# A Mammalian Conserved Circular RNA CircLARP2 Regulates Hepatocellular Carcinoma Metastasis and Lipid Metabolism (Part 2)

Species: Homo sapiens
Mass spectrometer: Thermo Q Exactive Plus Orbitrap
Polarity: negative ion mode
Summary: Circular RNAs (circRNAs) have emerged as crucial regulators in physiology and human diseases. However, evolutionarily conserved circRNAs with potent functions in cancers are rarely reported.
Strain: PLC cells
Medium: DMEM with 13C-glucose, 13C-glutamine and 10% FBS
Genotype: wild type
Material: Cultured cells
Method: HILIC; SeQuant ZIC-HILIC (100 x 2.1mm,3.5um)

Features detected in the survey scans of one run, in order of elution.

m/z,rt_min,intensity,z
394.890,2.88,2.6e5,-
217.087,2.89,2.6e5,-
215.129,2.90,5.7e5,1
389.151,2.90,2.2e5,-
179.071,2.90,1.9e5,-
299.919,2.91,3.9e5,1
367.906,2.91,2.4e5,-
449.276,2.92,1.9e5,1
326.903,2.93,2.1e5,-
159.102,2.95,4.4e5,-
310.164,2.95,6.4e5,1
431.229,2.95,1.8e5,1
264.158,2.95,1.7e5,-
227.129,2.98,1.9e5,-
301.006,3.02,2.2e5,-
221.082,3.03,3.2e5,-
340.860,3.07,2.9e5,-
251.096,3.08,1.7e5,-
329.233,3.09,6.1e5,1
357.093,3.09,2.0e5,-
289.106,3.09,1.8e5,-
221.118,3.10,4.6e5,1
317.100,3.10,3.3e5,1
229.144,3.11,2.8e5,-
207.102,3.13,9.2e5,1
251.092,3.13,3.1e5,-
236.078,3.14,2.2e5,-
129.936,3.15,1.7e5,-
376.270,3.16,3.3e5,1
297.047,3.16,2.1e5,-
209.154,3.16,2.6e5,-
326.233,3.16,1.8e5,-
253.144,3.17,3.1e5,-
256.192,3.17,2.5e5,-
173.035,3.17,7.2e5,1
869.142,3.17,2.4e5,1
773.167,3.18,3.6e5,1
783.196,3.18,3.2e5,1
805.178,3.18,2.4e5,1
291.010,3.18,1.9e5,-
